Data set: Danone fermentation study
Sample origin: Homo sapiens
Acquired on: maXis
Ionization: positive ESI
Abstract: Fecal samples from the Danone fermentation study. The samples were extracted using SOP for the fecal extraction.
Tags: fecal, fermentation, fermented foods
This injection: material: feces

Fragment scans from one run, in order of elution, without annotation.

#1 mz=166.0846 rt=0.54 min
vs, over 70% at m/z 120.080.
s, 30 to 70% at m/z 166.087.
m, 10 to 30% at m/z 121.082.
w, up to 10% at m/z 105.032 107.086 118.062 120.051 121.101 123.061 123.954 125.984 131.044 133.025 149.030 149.059 149.101.

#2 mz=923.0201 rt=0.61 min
vs, over 70% at m/z 923.013.
s, 30 to 70% at m/z 789.996.
m, 10 to 30% at m/z 247.932 321.927 565.968 677.969.
w, up to 10% at m/z 175.988 229.922 235.110 245.938 250.914 319.932 337.099 339.938 341.933 433.939 451.953 453.951 454.927 543.957 545.960 563.966 566.953 657.972 678.971 790.990 808.007.

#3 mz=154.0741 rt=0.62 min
vs, over 70% at m/z 154.073.
s, 30 to 70% at m/z 80.053 108.082 113.959 114.043 131.970 140.024 144.028 151.027.
m, 10 to 30% at m/z 112.989 125.063 133.017 133.048 136.101 136.922 139.050 149.932.

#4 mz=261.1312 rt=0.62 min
vs, over 70% at m/z 261.130.
m, 10 to 30% at m/z 105.034 128.075 165.047 221.028 237.065.
w, up to 10% at m/z 98.981 127.064 128.104 129.054 134.041 142.050 157.080 160.077 163.124 166.089 182.099 185.081 188.090 189.993 190.116 198.110 199.043 208.060 220.021 234.040 238.071 244.108 247.070.

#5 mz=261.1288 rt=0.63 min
vs, over 70% at m/z 261.129.
m, 10 to 30% at m/z 237.066.
w, up to 10% at m/z 109.067 120.052 123.041 126.967 155.067 183.052 183.996 188.992 190.096 191.053 197.011 207.060 216.073 219.059 227.056 227.181 229.052 236.024 236.996 237.135 242.149 243.140 256.029 259.138.

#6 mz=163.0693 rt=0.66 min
vs, over 70% at m/z 105.033.
w, up to 10% at m/z 84.962 85.024 91.053 105.008 106.037 108.949 121.039 139.981 155.064 160.046.

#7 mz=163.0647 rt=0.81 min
vs, over 70% at m/z 105.032.
w, up to 10% at m/z 106.034 116.967 132.966 134.069 137.058 149.146.

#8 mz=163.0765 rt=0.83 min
vs, over 70% at m/z 163.076.
s, 30 to 70% at m/z 105.033.
w, up to 10% at m/z 89.058 122.039 131.020 150.031.

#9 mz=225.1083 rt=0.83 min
vs, over 70% at m/z 225.108.
m, 10 to 30% at m/z 101.060 154.054 177.048 201.004 209.085 211.031.
w, up to 10% at m/z 105.034 106.035 124.047 143.103 148.960 150.979 157.059 162.050 183.096 203.018 204.968 207.149 208.109.

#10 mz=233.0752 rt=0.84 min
vs, over 70% at m/z 233.076.
m, 10 to 30% at m/z 113.095 211.943 215.022.
w, up to 10% at m/z 100.966 105.033 107.049 115.068 118.003 118.999 131.047 143.048 148.993 154.045 160.991 170.079 171.065 178.066 179.000 183.911 183.998 186.975 189.020 190.959 197.010 203.020 218.075 229.990 231.003.

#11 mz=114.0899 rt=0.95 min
vs, over 70% at m/z 114.089.
m, 10 to 30% at m/z 90.945.
w, up to 10% at m/z 79.055 86.058 95.049 100.947 104.015.

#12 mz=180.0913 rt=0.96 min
vs, over 70% at m/z 171.087.
s, 30 to 70% at m/z 127.049 180.091.
m, 10 to 30% at m/z 142.063 175.812.
w, up to 10% at m/z 84.958 118.918 120.916 121.029 124.992 125.094 125.963 137.024 145.019 145.089 151.077 157.970 158.018 162.082 163.026 173.046.

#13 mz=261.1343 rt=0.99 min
vs, over 70% at m/z 261.131.
s, 30 to 70% at m/z 171.085 180.091.
m, 10 to 30% at m/z 125.095 143.104 199.063 215.035 244.166.
w, up to 10% at m/z 83.083 93.068 130.088 134.058 138.125 143.984 155.142 157.964 171.945 172.990 181.054 187.068 189.991 191.039 205.074 216.047 217.073 223.046 229.024 235.075 237.043 242.117.

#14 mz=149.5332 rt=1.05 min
vs, over 70% at m/z 105.033.
m, 10 to 30% at m/z 118.042 129.024 139.064.
w, up to 10% at m/z 101.079 108.955 123.042 123.112 132.004 137.066 141.053 143.973.

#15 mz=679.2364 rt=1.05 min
vs, over 70% at m/z 365.136.
s, 30 to 70% at m/z 337.105.
m, 10 to 30% at m/z 338.104 366.139.
w, up to 10% at m/z 172.037 221.016 243.085 248.075 256.890 338.005 339.108 341.857 360.869 367.143 384.954 401.462 440.994 486.017 495.100 501.041 503.490 536.995 583.163 634.179 641.159.

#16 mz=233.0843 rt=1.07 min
vs, over 70% at m/z 105.033 150.988 167.104 200.061 209.056.
s, 30 to 70% at m/z 86.866 95.083 105.004 143.104 146.969 160.988 163.071 178.996 181.038 193.932 207.012 212.074 215.030 215.056.

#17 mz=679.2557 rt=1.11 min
vs, over 70% at m/z 337.103 365.135.
s, 30 to 70% at m/z 366.137.
m, 10 to 30% at m/z 338.108.
w, up to 10% at m/z 149.063 205.135 267.978 286.994 287.121 335.061 337.049 338.055 339.128 365.014 365.090 367.143 380.992 398.116 432.068 489.472 496.939 555.525 592.990.

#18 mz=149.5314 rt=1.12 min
vs, over 70% at m/z 105.033.
m, 10 to 30% at m/z 77.037.
w, up to 10% at m/z 88.010 106.038 121.072 122.019 123.043 126.970 128.014 131.046.

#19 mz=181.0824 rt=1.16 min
vs, over 70% at m/z 165.053.
s, 30 to 70% at m/z 137.059 181.082.
m, 10 to 30% at m/z 97.966 123.042 136.081 159.969.
w, up to 10% at m/z 84.959 111.964 129.976 131.977 132.043 139.958 141.959 149.058 153.059 167.047 177.984.

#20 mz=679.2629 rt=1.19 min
vs, over 70% at m/z 365.138.
s, 30 to 70% at m/z 337.106.
m, 10 to 30% at m/z 338.107 366.134.
w, up to 10% at m/z 356.933 365.074 367.141 430.464 438.421 463.045 492.044 633.753.

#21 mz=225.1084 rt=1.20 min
vs, over 70% at m/z 225.111.
m, 10 to 30% at m/z 117.981 166.122 208.102.
w, up to 10% at m/z 123.023 135.081 136.081 142.062 154.119 163.076 196.008 199.982 202.020 207.097 209.069 215.022 221.017.

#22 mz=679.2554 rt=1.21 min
vs, over 70% at m/z 365.133.
s, 30 to 70% at m/z 337.105.
m, 10 to 30% at m/z 366.139.
w, up to 10% at m/z 197.251 239.024 337.030 338.110 339.109 365.059 480.684 489.450 649.183.

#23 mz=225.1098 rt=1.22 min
vs, over 70% at m/z 225.110.
m, 10 to 30% at m/z 105.033 136.075 143.958 165.050 202.017.
w, up to 10% at m/z 95.049 126.050 132.108 148.038 148.106 149.054 159.965 166.128 173.046 177.980 179.000 179.058 180.097 197.130 202.996 203.939 204.054 205.017 207.071 207.114 207.146 208.067 209.077 213.061 213.973 215.851.

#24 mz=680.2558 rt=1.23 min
vs, over 70% at m/z 365.136.
s, 30 to 70% at m/z 337.106 366.142.
m, 10 to 30% at m/z 338.106.
w, up to 10% at m/z 173.090 295.046 312.987 313.043 360.937 366.015 366.096 367.141 400.046 411.106 423.036 429.127 443.426 451.061 487.056 496.098 535.135 551.096.

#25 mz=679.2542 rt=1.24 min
vs, over 70% at m/z 365.135.
s, 30 to 70% at m/z 337.104.
m, 10 to 30% at m/z 366.137.
w, up to 10% at m/z 313.052 338.110 367.141 624.879.

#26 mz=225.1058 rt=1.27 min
vs, over 70% at m/z 225.109.
m, 10 to 30% at m/z 166.123 167.125 207.060 207.147 211.176.
w, up to 10% at m/z 97.989 99.079 105.037 118.043 121.017 123.046 132.973 136.928 139.068 141.958 143.963 149.093 153.102 167.073 175.065 179.000 179.072 180.095 190.963 193.048 201.140 202.008 203.050 206.056 209.134 212.058 215.029 216.938 220.056.

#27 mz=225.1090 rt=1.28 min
vs, over 70% at m/z 225.111.
m, 10 to 30% at m/z 166.126 206.152 207.064.
w, up to 10% at m/z 82.071 83.047 85.062 105.029 109.100 120.087 128.071 136.933 148.110 153.089 161.058 170.061 182.945 188.069 189.038 197.151 197.172 200.973 208.061 209.042 211.008 215.018 221.989.

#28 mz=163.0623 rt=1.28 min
vs, over 70% at m/z 105.032.
s, 30 to 70% at m/z 137.058 139.051.
m, 10 to 30% at m/z 95.046.

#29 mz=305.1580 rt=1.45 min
vs, over 70% at m/z 305.159.
m, 10 to 30% at m/z 208.005.
w, up to 10% at m/z 83.083 99.077 113.057 127.040 130.997 132.994 137.061 138.061 143.105 149.057 169.023 169.087 170.064 177.054 179.003 201.074 205.098 210.898 215.023 216.060 235.087 236.960 254.027 255.913 257.132 262.042 266.042 266.932 276.074 285.188 287.015 288.178 289.168 303.145.

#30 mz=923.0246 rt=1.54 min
vs, over 70% at m/z 677.976 789.993.
s, 30 to 70% at m/z 321.927 565.961.
m, 10 to 30% at m/z 247.934 248.917 433.936 453.954 678.979.
w, up to 10% at m/z 185.948 227.932 229.918 236.961 250.911 254.970 259.942 268.927 299.926 319.944 329.974 339.939 341.930 342.936 371.959 411.940 451.956 454.927 543.958 545.953 566.956 608.647 657.960 808.020 902.028.

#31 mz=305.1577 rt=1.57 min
vs, over 70% at m/z 305.156.
m, 10 to 30% at m/z 282.030.
w, up to 10% at m/z 76.032 123.034 124.032 138.065 161.037 165.020 165.056 181.052 197.011 207.053 210.004 222.149 229.096 236.046 238.997 239.026 249.979 273.091 285.024 285.068.

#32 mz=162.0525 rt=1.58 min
vs, over 70% at m/z 162.054.
m, 10 to 30% at m/z 105.031 116.050 144.045.
w, up to 10% at m/z 100.970 117.048 144.134 144.992.

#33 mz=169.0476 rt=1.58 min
vs, over 70% at m/z 169.048.
s, 30 to 70% at m/z 141.056.
m, 10 to 30% at m/z 109.027 123.079.
w, up to 10% at m/z 81.032 107.957 108.090 109.067 110.028 139.070 144.954 145.021 148.016 158.054 163.013.

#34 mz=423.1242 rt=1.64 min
vs, over 70% at m/z 139.039 291.087.
s, 30 to 70% at m/z 123.042.
m, 10 to 30% at m/z 127.037 147.039 165.059 181.054 197.006 223.095 273.027 367.193 418.904.
w, up to 10% at m/z 105.032 124.046 133.085 137.056 140.040 163.034 180.068 198.048 202.002 207.065 213.044 225.115 230.919 247.005 272.036 281.077 307.026 331.204 338.801 347.046 348.100 358.016 400.467 408.979.

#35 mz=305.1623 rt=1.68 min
vs, over 70% at m/z 137.061.
s, 30 to 70% at m/z 113.056 151.057 153.001 163.040 163.061 179.004 191.176 192.006 193.987 195.105 198.119 210.008 217.030 221.109 229.973 234.914 234.998 237.985 238.917 241.101 245.075 256.039 257.072 265.030 272.113 275.079 278.903 279.965 282.992 283.020 289.138 296.032 303.140.

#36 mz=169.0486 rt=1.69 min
vs, over 70% at m/z 169.050.
m, 10 to 30% at m/z 109.027 141.055.
w, up to 10% at m/z 84.959 103.953 111.996 124.046 126.037 147.050 156.999 160.975.

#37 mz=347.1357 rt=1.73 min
vs, over 70% at m/z 185.082.
m, 10 to 30% at m/z 153.051 155.066 186.084.
w, up to 10% at m/z 84.045 101.060 105.035 125.056 154.058 157.014 160.989 164.077 173.062 175.082 182.117 196.990 197.045 199.080 205.159 208.025 223.031 244.100 249.019 263.234 275.095 287.100 336.843.

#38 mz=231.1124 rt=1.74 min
vs, over 70% at m/z 158.094 231.113.
s, 30 to 70% at m/z 214.084.
m, 10 to 30% at m/z 105.032 130.063 146.061 168.080 188.069.
w, up to 10% at m/z 81.071 95.065 95.084 117.068 118.062 131.067 132.963 139.039 143.001 143.072 144.076 148.086 157.088 159.094 160.104 161.010 163.036 169.074 173.101 174.144 185.103 189.073 207.899 209.067 214.115 215.020 215.089 218.067.

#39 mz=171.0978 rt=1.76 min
vs, over 70% at m/z 171.099.
m, 10 to 30% at m/z 148.020.
w, up to 10% at m/z 82.036 84.959 125.094 130.003 130.084 138.064 142.056 148.113 149.908 149.939 153.025 155.076 160.020 164.984 169.040.

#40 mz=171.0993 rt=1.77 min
vs, over 70% at m/z 171.099.
w, up to 10% at m/z 107.040 137.053 139.040 141.054 143.052 148.015 151.993 152.051 152.952.
